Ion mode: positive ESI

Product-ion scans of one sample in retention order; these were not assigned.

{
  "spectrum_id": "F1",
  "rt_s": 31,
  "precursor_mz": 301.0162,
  "peaks": [[141.082, 0.10], [153.054, 0.09], [160.075, 0.11], [169.061, 0.09], [186.092, 0.69], [202.104, 0.11], [221.058, 1.00], [221.085, 0.11], [222.061, 0.16], [223.051, 0.24]]
}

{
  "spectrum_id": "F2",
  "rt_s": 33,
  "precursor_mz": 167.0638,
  "peaks": [[78.038, 0.06], [103.055, 0.07], [108.042, 0.05], [109.065, 0.09], [120.079, 1.00], [121.082, 0.12], [123.040, 0.08], [124.987, 0.06], [131.050, 0.08], [167.067, 0.44]]
}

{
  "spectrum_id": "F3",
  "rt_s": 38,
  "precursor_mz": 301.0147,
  "peaks": [[180.067, 0.05], [185.082, 0.10], [186.089, 0.37], [187.096, 0.04], [219.040, 0.05], [221.058, 1.00], [222.062, 0.10], [223.057, 0.21], [283.091, 0.04], [299.116, 0.05]]
}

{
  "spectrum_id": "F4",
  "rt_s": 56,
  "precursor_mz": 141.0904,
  "peaks": [[85.061, 0.11], [95.083, 0.22], [97.063, 1.00], [109.045, 0.13], [117.036, 0.10], [118.047, 0.30], [125.093, 0.13], [127.052, 0.50], [129.099, 0.16], [141.089, 0.63]]
}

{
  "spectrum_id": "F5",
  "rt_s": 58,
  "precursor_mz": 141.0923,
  "peaks": [[95.084, 0.11], [97.065, 1.00], [100.033, 0.11], [113.096, 0.16], [116.007, 0.08], [118.046, 0.14], [122.064, 0.10], [123.078, 0.26], [125.058, 0.12], [141.090, 0.44]]
}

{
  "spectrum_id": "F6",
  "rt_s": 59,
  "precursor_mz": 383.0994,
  "peaks": [[113.064, 0.07], [159.012, 0.10], [196.078, 0.09], [221.039, 0.07], [223.089, 0.10], [224.089, 0.11], [225.115, 0.25], [267.149, 0.07], [320.062, 0.08], [383.095, 1.00]]
}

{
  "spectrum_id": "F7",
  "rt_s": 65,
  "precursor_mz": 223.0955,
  "peaks": [[115.059, 0.11], [121.098, 0.09], [136.929, 0.22], [161.098, 0.07], [165.061, 0.07], [177.097, 0.07], [179.083, 0.10], [192.058, 0.09], [210.093, 0.10], [223.094, 1.00]]
}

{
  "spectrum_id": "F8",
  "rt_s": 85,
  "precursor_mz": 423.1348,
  "peaks": [[123.042, 0.28], [139.036, 0.52], [147.045, 0.21], [151.036, 0.09], [165.055, 0.18], [223.095, 0.30], [225.111, 0.26], [291.086, 1.00], [292.089, 0.14], [303.152, 0.10]]
}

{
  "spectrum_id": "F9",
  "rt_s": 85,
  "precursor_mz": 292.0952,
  "peaks": [[123.043, 0.39], [139.039, 1.00], [140.041, 0.15], [147.043, 0.27], [151.038, 0.09], [165.055, 0.28], [169.046, 0.11], [207.065, 0.26], [234.057, 0.10], [273.121, 0.08]]
}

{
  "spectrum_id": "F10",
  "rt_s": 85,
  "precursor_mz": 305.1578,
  "peaks": [[94.039, 0.04], [121.075, 0.04], [137.059, 0.40], [138.063, 0.14], [181.071, 0.04], [204.055, 0.04], [277.077, 0.04], [287.082, 0.03], [303.084, 0.08], [305.158, 1.00]]
}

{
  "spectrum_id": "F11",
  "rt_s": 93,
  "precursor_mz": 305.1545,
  "peaks": [[105.031, 0.05], [115.081, 0.05], [125.092, 0.05], [137.059, 1.00], [138.059, 0.06], [139.066, 0.05], [167.075, 0.08], [209.052, 0.05], [303.150, 0.08], [305.156, 0.62]]
}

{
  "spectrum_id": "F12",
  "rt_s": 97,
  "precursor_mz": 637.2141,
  "peaks": [[123.044, 0.34], [139.038, 0.58], [147.041, 0.12], [165.057, 0.08], [185.075, 0.10], [208.074, 0.07], [289.099, 0.07], [291.084, 1.00], [292.091, 0.34], [587.966, 0.08]]
}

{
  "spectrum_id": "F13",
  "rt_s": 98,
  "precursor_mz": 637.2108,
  "peaks": [[123.045, 0.10], [139.038, 0.35], [140.041, 0.06], [165.053, 0.05], [249.071, 0.04], [283.152, 0.05], [286.183, 0.05], [291.086, 1.00], [292.090, 0.18], [403.055, 0.04]]
}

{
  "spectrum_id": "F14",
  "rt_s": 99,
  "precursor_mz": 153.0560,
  "peaks": [[107.959, 0.12], [108.961, 0.05], [110.059, 0.13], [112.989, 0.10], [116.001, 0.14], [125.059, 0.06], [139.036, 0.18], [146.990, 0.07], [153.055, 1.00]]
}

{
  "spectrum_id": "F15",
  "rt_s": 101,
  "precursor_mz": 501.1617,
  "peaks": [[137.060, 0.22], [183.103, 0.09], [185.082, 0.12], [219.060, 0.08], [231.040, 0.09], [286.196, 0.08], [297.217, 0.08], [325.080, 0.09], [422.140, 0.09], [501.159, 1.00]]
}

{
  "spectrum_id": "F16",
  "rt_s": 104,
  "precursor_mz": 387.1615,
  "peaks": [[138.064, 0.07], [149.019, 0.07], [157.022, 0.09], [169.048, 0.08], [231.959, 0.07], [254.149, 0.22], [267.017, 0.07], [314.990, 0.07], [369.106, 0.11], [387.163, 1.00]]
}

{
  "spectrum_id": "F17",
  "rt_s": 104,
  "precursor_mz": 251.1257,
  "peaks": [[85.097, 0.06], [86.095, 0.06], [89.057, 0.07], [120.039, 0.06], [157.063, 0.06], [167.075, 0.06], [221.046, 0.10], [232.029, 0.06], [235.094, 0.09], [251.124, 1.00]]
}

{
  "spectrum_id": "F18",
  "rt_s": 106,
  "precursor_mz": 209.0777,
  "peaks": [[111.050, 0.07], [121.064, 0.07], [125.984, 0.06], [151.043, 0.06], [177.052, 0.09], [190.122, 0.07], [194.019, 0.08], [207.064, 0.07], [209.080, 1.00]]
}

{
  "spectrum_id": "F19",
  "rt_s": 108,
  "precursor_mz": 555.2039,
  "peaks": [[151.039, 0.10], [185.088, 0.19], [189.061, 0.07], [209.079, 1.00], [210.086, 0.12], [233.150, 0.07], [265.145, 0.09], [307.086, 0.07], [369.110, 0.12], [539.175, 0.07]]
}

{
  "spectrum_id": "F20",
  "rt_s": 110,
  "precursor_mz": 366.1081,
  "peaks": [[85.030, 0.13], [137.059, 0.11], [153.056, 0.13], [153.098, 0.09], [185.081, 1.00], [186.084, 0.19], [274.069, 0.11], [294.086, 0.34], [313.116, 0.11], [366.103, 0.37]]
}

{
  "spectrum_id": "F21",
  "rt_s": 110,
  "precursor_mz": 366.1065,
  "peaks": [[125.061, 0.10], [153.052, 0.13], [165.057, 0.08], [185.080, 1.00], [187.081, 0.08], [193.049, 0.08], [285.083, 0.28], [294.089, 0.21], [297.074, 0.08], [366.105, 0.49]]
}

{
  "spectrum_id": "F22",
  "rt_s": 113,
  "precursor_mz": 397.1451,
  "peaks": [[167.072, 0.25], [175.035, 0.09], [187.036, 0.10], [197.113, 0.08], [209.080, 0.12], [232.072, 0.16], [235.087, 0.11], [323.336, 0.10], [395.134, 0.21], [397.146, 1.00]]
}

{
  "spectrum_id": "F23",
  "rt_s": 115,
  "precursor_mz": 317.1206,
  "peaks": [[102.089, 0.35], [182.059, 0.29], [185.080, 0.26], [194.056, 0.39], [197.081, 1.00], [209.082, 0.90], [210.084, 0.20], [227.090, 0.46], [263.094, 0.41], [281.102, 0.39]]
}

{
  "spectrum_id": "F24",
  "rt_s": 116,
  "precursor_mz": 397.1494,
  "peaks": [[167.071, 0.11], [184.079, 0.09], [189.045, 0.07], [209.076, 0.33], [211.092, 0.07], [234.089, 0.05], [235.091, 0.10], [333.134, 0.09], [395.128, 0.38], [397.150, 1.00]]
}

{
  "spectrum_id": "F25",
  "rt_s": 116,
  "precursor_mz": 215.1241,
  "peaks": [[81.069, 0.11], [98.058, 0.09], [123.081, 0.09], [149.066, 0.14], [160.044, 0.08], [168.070, 0.13], [178.052, 0.09], [196.102, 0.10], [197.090, 0.11], [215.126, 1.00]]
}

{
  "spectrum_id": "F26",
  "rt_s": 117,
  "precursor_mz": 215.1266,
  "peaks": [[117.071, 0.06], [135.079, 0.07], [136.055, 0.07], [150.063, 0.07], [167.074, 0.10], [167.109, 0.06], [168.055, 0.06], [168.072, 0.10], [198.143, 0.09], [215.126, 1.00]]
}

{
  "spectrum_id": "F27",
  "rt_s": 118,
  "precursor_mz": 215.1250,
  "peaks": [[83.047, 0.09], [87.043, 0.13], [96.050, 0.06], [121.035, 0.07], [168.073, 0.07], [180.121, 0.06], [180.141, 0.06], [196.105, 0.07], [198.152, 0.12], [215.126, 1.00]]
}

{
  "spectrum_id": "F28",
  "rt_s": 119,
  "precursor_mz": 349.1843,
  "peaks": [[125.058, 0.03], [139.039, 0.02], [153.055, 0.12], [154.060, 0.03], [155.061, 0.02], [170.058, 0.02], [185.080, 0.56], [186.085, 0.12], [187.083, 0.01], [349.183, 1.00]]
}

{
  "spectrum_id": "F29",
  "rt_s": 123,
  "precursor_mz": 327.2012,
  "peaks": [[89.058, 1.00], [99.034, 0.09], [107.067, 0.14], [133.084, 0.70], [177.119, 0.15], [229.073, 0.39], [239.152, 0.11], [263.090, 0.10], [325.163, 0.52], [327.197, 0.71]]
}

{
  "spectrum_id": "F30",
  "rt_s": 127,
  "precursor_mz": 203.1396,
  "peaks": [[95.084, 0.14], [114.125, 0.08], [123.082, 0.10], [141.089, 0.06], [142.122, 0.23], [167.066, 0.07], [169.087, 0.07], [180.048, 0.07], [187.100, 0.14], [203.140, 1.00]]
}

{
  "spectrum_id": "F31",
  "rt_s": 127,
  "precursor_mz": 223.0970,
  "peaks": [[85.062, 0.08], [123.117, 0.13], [125.059, 0.10], [131.050, 0.11], [147.080, 0.09], [150.031, 0.08], [164.047, 0.12], [179.071, 0.14], [207.139, 0.08], [223.099, 1.00]]
}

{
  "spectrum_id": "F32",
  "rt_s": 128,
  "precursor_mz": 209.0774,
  "peaks": [[82.069, 0.07], [96.092, 0.06], [99.048, 0.13], [125.094, 0.06], [136.091, 0.07], [149.055, 0.06], [152.051, 0.05], [177.059, 0.11], [181.081, 0.07], [209.078, 1.00]]
}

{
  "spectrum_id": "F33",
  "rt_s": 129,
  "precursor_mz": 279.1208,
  "peaks": [[96.042, 0.08], [147.122, 0.09], [184.135, 0.09], [211.038, 0.10], [220.105, 0.10], [261.107, 0.09], [262.142, 0.10], [275.030, 0.09], [277.109, 0.08], [279.124, 1.00]]
}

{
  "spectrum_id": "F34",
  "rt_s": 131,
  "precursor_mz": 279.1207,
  "peaks": [[129.070, 0.08], [143.102, 0.06], [217.019, 0.08], [221.084, 0.07], [226.153, 0.09], [233.124, 0.07], [262.067, 0.07], [263.114, 0.10], [277.110, 0.08], [279.117, 1.00]]
}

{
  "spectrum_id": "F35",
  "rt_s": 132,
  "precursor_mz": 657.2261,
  "peaks": [[156.011, 0.53], [169.099, 0.07], [271.033, 1.00], [272.017, 0.09], [273.027, 0.12], [399.133, 0.06], [538.474, 0.07], [540.788, 0.06], [541.436, 0.06], [559.663, 0.06]]
}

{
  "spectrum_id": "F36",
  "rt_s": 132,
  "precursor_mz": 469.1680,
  "peaks": [[91.058, 0.13], [158.016, 0.15], [195.104, 0.12], [197.054, 0.11], [232.071, 0.16], [234.108, 0.13], [243.083, 0.14], [288.151, 0.16], [467.161, 0.15], [469.170, 1.00]]
}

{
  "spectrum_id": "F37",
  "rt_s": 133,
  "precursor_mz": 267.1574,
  "peaks": [[95.048, 0.15], [113.055, 0.10], [135.083, 0.10], [201.039, 0.07], [209.120, 0.11], [224.073, 0.09], [226.048, 0.08], [250.115, 0.08], [251.123, 0.07], [267.159, 1.00]]
}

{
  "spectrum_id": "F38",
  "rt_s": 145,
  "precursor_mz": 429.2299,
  "peaks": [[86.093, 0.14], [103.038, 0.30], [104.105, 0.32], [133.084, 0.43], [175.100, 0.14], [177.112, 0.16], [184.072, 1.00], [410.194, 0.24], [411.196, 0.14], [427.218, 0.11]]
}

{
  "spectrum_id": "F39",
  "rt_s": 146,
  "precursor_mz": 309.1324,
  "peaks": [[89.064, 0.08], [96.005, 0.09], [113.064, 0.08], [151.039, 0.13], [234.088, 0.12], [293.135, 0.12], [297.122, 0.08], [307.115, 0.46], [307.156, 0.32], [309.133, 1.00]]
}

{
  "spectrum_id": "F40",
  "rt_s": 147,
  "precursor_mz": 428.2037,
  "peaks": [[86.095, 0.07], [104.105, 0.13], [184.070, 0.37], [194.135, 0.04], [241.115, 0.04], [287.149, 0.04], [313.090, 0.05], [410.191, 0.11], [426.202, 0.06], [428.207, 1.00]]
}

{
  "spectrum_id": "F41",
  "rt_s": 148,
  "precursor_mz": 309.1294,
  "peaks": [[139.116, 0.07], [145.066, 0.09], [161.063, 0.12], [167.079, 0.07], [211.129, 0.07], [220.067, 0.08], [234.086, 0.19], [307.110, 0.22], [307.154, 0.15], [309.132, 1.00]]
}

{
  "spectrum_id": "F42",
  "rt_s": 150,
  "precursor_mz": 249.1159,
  "peaks": [[139.056, 0.56], [149.098, 0.48], [159.080, 0.66], [161.064, 0.58], [171.043, 0.52], [172.062, 0.59], [189.090, 0.66], [205.093, 1.00], [212.102, 0.49], [218.090, 0.47]]
}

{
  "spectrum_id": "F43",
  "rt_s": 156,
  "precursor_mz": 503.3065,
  "peaks": [[89.058, 0.85], [90.062, 0.22], [133.085, 1.00], [177.114, 0.41], [221.136, 0.18], [235.123, 0.10], [265.158, 0.17], [267.159, 0.13], [459.277, 0.11], [503.308, 0.58]]
}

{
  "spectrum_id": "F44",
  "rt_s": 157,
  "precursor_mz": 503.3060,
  "peaks": [[89.058, 0.64], [133.085, 1.00], [177.110, 0.43], [178.114, 0.13], [221.134, 0.13], [223.149, 0.06], [265.162, 0.07], [309.186, 0.09], [459.281, 0.06], [503.309, 0.71]]
}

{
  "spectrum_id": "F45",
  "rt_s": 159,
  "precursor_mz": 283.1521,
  "peaks": [[112.083, 0.08], [121.028, 0.15], [123.041, 1.00], [141.054, 0.07], [165.053, 0.07], [167.068, 0.13], [225.109, 0.18], [267.170, 0.12], [281.096, 0.08], [283.150, 0.65]]
}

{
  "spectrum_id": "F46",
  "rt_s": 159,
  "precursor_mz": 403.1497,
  "peaks": [[113.069, 1.00], [114.073, 0.07], [135.044, 0.08], [153.056, 0.10], [162.079, 0.06], [217.052, 0.14], [256.113, 0.08], [369.201, 0.07], [401.246, 0.07], [403.144, 0.07]]
}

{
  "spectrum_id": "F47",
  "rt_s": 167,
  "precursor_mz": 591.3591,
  "peaks": [[89.058, 0.62], [133.085, 0.97], [177.112, 0.42], [197.082, 0.18], [221.138, 0.33], [265.162, 0.28], [309.194, 0.11], [371.230, 0.09], [547.346, 0.10], [591.363, 1.00]]
}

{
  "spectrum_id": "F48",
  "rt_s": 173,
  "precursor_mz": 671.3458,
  "peaks": [[149.072, 0.02], [163.098, 0.03], [245.074, 0.02], [331.187, 0.02], [393.661, 0.02], [425.215, 0.02], [529.352, 0.02], [613.343, 0.13], [614.340, 0.05], [671.348, 1.00]]
}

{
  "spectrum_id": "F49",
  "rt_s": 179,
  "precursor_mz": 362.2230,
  "peaks": [[89.058, 1.00], [102.066, 0.10], [124.080, 0.21], [133.085, 0.83], [146.093, 0.16], [155.100, 0.46], [167.071, 0.07], [177.110, 0.31], [221.137, 0.22], [362.219, 0.14]]
}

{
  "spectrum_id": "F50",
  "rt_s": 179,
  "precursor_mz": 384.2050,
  "peaks": [[89.061, 0.04], [166.090, 0.09], [177.113, 0.05], [265.148, 0.04], [298.714, 0.03], [323.138, 0.03], [373.716, 0.06], [375.193, 0.03], [382.208, 0.10], [384.206, 1.00]]
}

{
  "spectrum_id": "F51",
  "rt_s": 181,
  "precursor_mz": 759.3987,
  "peaks": [[253.079, 0.07], [339.212, 0.10], [351.175, 0.10], [383.257, 0.05], [411.235, 0.06], [465.241, 0.06], [517.134, 0.06], [701.391, 0.13], [702.397, 0.07], [759.402, 1.00]]
}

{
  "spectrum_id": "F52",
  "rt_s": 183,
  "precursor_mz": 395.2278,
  "peaks": [[89.059, 1.00], [133.087, 0.84], [144.079, 0.44], [166.090, 0.76], [175.096, 0.20], [177.108, 0.25], [188.103, 0.42], [210.116, 0.24], [221.139, 0.27], [232.130, 0.20]]
}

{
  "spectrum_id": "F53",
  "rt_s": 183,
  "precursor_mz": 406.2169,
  "peaks": [[89.058, 0.08], [133.088, 0.06], [144.078, 0.04], [166.089, 0.07], [177.110, 0.05], [179.072, 0.04], [188.105, 0.08], [234.094, 0.03], [403.715, 0.09], [406.217, 1.00]]
}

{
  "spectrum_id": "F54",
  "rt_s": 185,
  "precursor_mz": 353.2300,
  "peaks": [[105.030, 0.01], [121.070, 0.02], [235.103, 0.02], [237.109, 0.03], [335.183, 0.04], [335.222, 0.10], [336.228, 0.03], [351.176, 0.06], [351.212, 0.12], [353.230, 1.00]]
}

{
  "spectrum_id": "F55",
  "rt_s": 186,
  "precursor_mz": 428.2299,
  "peaks": [[89.056, 0.11], [133.083, 0.04], [144.079, 0.03], [166.092, 0.06], [177.112, 0.06], [188.103, 0.05], [232.132, 0.05], [425.217, 0.07], [426.245, 0.04], [428.229, 1.00]]
}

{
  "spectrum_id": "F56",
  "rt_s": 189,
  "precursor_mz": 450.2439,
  "peaks": [[89.059, 0.07], [133.085, 0.11], [166.087, 0.05], [188.105, 0.04], [210.113, 0.06], [393.212, 0.04], [439.242, 0.04], [447.233, 0.07], [447.741, 0.11], [450.243, 1.00]]
}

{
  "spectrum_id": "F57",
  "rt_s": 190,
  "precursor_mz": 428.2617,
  "peaks": [[89.058, 0.60], [102.065, 0.21], [124.081, 0.14], [133.084, 1.00], [155.106, 0.21], [177.110, 0.76], [204.096, 0.15], [221.127, 0.15], [226.120, 0.15], [425.779, 0.22]]
}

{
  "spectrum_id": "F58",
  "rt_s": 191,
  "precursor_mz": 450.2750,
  "peaks": [[89.058, 0.78], [102.066, 0.19], [124.080, 0.15], [133.085, 1.00], [146.093, 0.14], [155.099, 0.36], [168.107, 0.13], [177.114, 0.56], [199.127, 0.18], [221.139, 0.21]]
}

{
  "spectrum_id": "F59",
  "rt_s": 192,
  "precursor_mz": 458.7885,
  "peaks": [[89.058, 1.00], [102.067, 0.25], [133.084, 0.51], [166.088, 0.59], [177.111, 0.56], [199.126, 0.43], [221.137, 0.40], [450.273, 0.20], [457.150, 0.36], [457.228, 0.43]]
}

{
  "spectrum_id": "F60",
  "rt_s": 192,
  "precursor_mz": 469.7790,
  "peaks": [[89.057, 0.61], [133.086, 0.84], [166.090, 0.39], [177.108, 0.47], [188.103, 0.96], [232.128, 0.55], [461.262, 1.00], [461.771, 0.54], [467.254, 0.92], [468.258, 0.48]]
}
